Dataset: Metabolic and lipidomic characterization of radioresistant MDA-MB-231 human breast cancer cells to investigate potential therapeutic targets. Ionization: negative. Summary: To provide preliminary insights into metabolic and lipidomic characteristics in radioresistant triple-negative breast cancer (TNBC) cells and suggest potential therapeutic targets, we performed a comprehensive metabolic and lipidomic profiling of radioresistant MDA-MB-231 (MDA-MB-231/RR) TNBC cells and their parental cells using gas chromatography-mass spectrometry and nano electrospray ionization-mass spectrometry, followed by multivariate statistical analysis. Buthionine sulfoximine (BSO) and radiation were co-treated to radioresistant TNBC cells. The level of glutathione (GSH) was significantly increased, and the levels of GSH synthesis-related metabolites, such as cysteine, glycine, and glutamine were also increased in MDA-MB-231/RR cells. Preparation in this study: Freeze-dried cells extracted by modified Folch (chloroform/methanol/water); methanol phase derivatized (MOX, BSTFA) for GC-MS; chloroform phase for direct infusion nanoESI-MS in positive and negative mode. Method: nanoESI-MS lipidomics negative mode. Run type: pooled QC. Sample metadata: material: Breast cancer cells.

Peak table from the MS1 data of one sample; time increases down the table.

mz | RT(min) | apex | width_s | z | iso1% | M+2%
551.2 | 1.66 | 3.7e3 | 5 | - | - | -
1041.4 | 1.66 | 3.6e3 | 7 | 1 | 53 | -
610.9 | 1.67 | 6.6e3 | 2 | - | - | -
509.1 | 1.67 | 6.4e3 | 6 | - | - | -
511.1 | 1.67 | 5.8e3 | 10 | - | - | -
560.0 | 1.67 | 5.6e3 | 12 | - | - | -
1063.7 | 1.67 | 3.3e3 | 2 | - | - | -
845.3 | 1.67 | 3.3e3 | 3 | - | - | -
512.1 | 1.67 | 3.2e3 | 7 | - | - | -
746.6 | 1.67 | 3.2e3 | 6 | - | - | -
637.1 | 1.67 | 2.9e3 | 9 | - | - | -
748.8 | 1.67 | 5.0e3 | 2 | 1 | 62 | -
861.5 | 1.67 | 3.9e3 | 2 | - | - | -
819.3 | 1.67 | 3.8e3 | 5 | - | - | -
616.2 | 1.67 | 6.1e3 | 3 | - | - | -
606.9 | 1.67 | 6.0e3 | 6 | - | - | -
566.8 | 1.67 | 5.7e3 | 9 | - | - | -
836.5 | 1.67 | 5.2e3 | 8 | - | - | -
534.2 | 1.67 | 4.3e3 | 4 | - | - | -
579.1 | 1.67 | 4.3e3 | 11 | - | - | -
792.5 | 1.67 | 3.4e3 | 3 | - | - | -
722.6 | 1.67 | 3.3e3 | 2 | - | - | -
549.0 | 1.67 | 3.2e3 | 6 | - | - | -
716.6 | 1.67 | 2.8e3 | 3 | - | - | -
1067.3 | 1.67 | 4.0e3 | 7 | - | - | -
595.8 | 1.67 | 3.9e3 | 1 | - | - | -
783.6 | 1.67 | 3.8e3 | 9 | - | - | -
1078.4 | 1.67 | 3.0e3 | 1 | - | - | -
551.8 | 1.67 | 2.9e3 | 4 | - | - | -
888.6 | 1.68 | 4.1e3 | 5 | - | - | -
773.8 | 1.68 | 3.5e3 | 2 | - | - | -
594.7 | 1.68 | 4.1e3 | 1 | - | - | -
534.4 | 1.68 | 4.1e3 | 1 | - | - | -
833.6 | 1.68 | 4.1e3 | 9 | - | - | -
776.6 | 1.68 | 3.6e3 | 6 | - | - | -
831.4 | 1.68 | 3.2e3 | 9 | - | - | -
1042.7 | 1.68 | 2.9e3 | 12 | - | - | -
1068.9 | 1.68 | 2.8e3 | 7 | - | - | -
807.3 | 1.68 | 6.5e3 | 10 | - | - | -
844.4 | 1.68 | 3.4e3 | 5 | - | - | -
633.3 | 1.68 | 2.9e3 | 1 | - | - | -
719.7 | 1.68 | 4.8e3 | 7 | - | - | -
834.3 | 1.68 | 4.0e3 | 12 | - | - | -
510.0 | 1.68 | 3.4e3 | 11 | - | - | -
623.1 | 1.68 | 3.3e3 | 8 | - | - | -
842.5 | 1.68 | 3.0e3 | 7 | - | - | -
762.6 | 1.68 | 2.9e3 | 2 | - | - | -
538.2 | 1.68 | 7.2e3 | 4 | - | - | -
863.7 | 1.68 | 5.6e3 | 4 | 1 | 67 | -
809.3 | 1.68 | 4.5e3 | 5 | - | - | -
588.8 | 1.68 | 4.0e3 | 8 | - | - | -
838.5 | 1.68 | 2.9e3 | 10 | - | - | -
837.2 | 1.68 | 2.9e3 | 1 | - | - | -
591.4 | 1.68 | 2.8e3 | 1 | - | - | -
602.0 | 1.68 | 2.8e3 | 4 | - | - | -
612.5 | 1.69 | 5.1e3 | 1 | - | - | -
552.2 | 1.69 | 4.3e3 | 20 | - | - | -
762.4 | 1.69 | 3.6e3 | 15 | - | - | -
774.2 | 1.69 | 3.5e3 | 3 | - | - | -
1042.1 | 1.69 | 3.0e3 | 6 | - | - | -
820.5 | 1.69 | 2.9e3 | 6 | - | - | -
761.9 | 1.69 | 4.8e3 | 3 | - | - | -
606.5 | 1.69 | 4.7e3 | 2 | - | - | -
600.2 | 1.69 | 4.0e3 | 9 | - | - | -
606.0 | 1.69 | 3.7e3 | 3 | - | - | -
819.7 | 1.69 | 3.5e3 | 1 | - | - | -
805.7 | 1.69 | 3.3e3 | 1 | - | - | -
831.2 | 1.69 | 3.1e3 | 6 | - | - | -
835.6 | 1.69 | 6.4e3 | 7 | 1 | 55 | -
595.1 | 1.69 | 6.3e3 | 5 | - | - | -
557.0 | 1.69 | 5.0e3 | 7 | - | - | -
559.5 | 1.69 | 4.7e3 | 2 | - | - | -
864.6 | 1.69 | 4.3e3 | 5 | - | - | -
748.6 | 1.69 | 6.4e3 | 9 | - | - | -
558.1 | 1.69 | 4.7e3 | 11 | - | - | -
818.1 | 1.69 | 3.7e3 | 1 | - | - | -
593.0 | 1.69 | 3.5e3 | 1 | - | - | -
816.4 | 1.69 | 3.1e3 | 10 | - | - | -
747.7 | 1.69 | 7.1e3 | 2 | - | - | -
534.2 | 1.69 | 4.8e3 | 4 | - | - | -
587.5 | 1.69 | 4.6e3 | 1 | - | - | -
1038.4 | 1.69 | 4.2e3 | 1 | - | - | -
758.8 | 1.69 | 4.2e3 | 4 | - | - | -
510.2 | 1.69 | 3.4e3 | 11 | - | - | -
636.3 | 1.70 | 2.8e3 | 5 | - | - | -
789.3 | 1.70 | 6.6e3 | 5 | - | - | -
511.3 | 1.70 | 4.8e3 | 3 | - | - | -
1067.9 | 1.70 | 3.5e3 | 11 | - | - | -
1085.7 | 1.70 | 3.0e3 | 1 | 1 | 89 | -
820.5 | 1.70 | 2.9e3 | 4 | - | - | -
614.8 | 1.70 | 2.8e3 | 4 | - | - | -
640.2 | 1.70 | 3.7e3 | 6 | 1 | 61 | -
831.8 | 1.70 | 3.2e3 | 11 | - | - | -
638.5 | 1.70 | 2.9e3 | 7 | - | - | -
1015.3 | 1.70 | 2.9e3 | 2 | - | - | -
593.6 | 1.70 | 5.4e3 | 2 | - | - | -
889.7 | 1.70 | 3.5e3 | 9 | - | - | -
551.1 | 1.70 | 3.5e3 | 3 | - | - | -
722.6 | 1.70 | 3.2e3 | 2 | - | - | -
886.7 | 1.71 | 5.6e3 | 1 | 1 | 75 | -
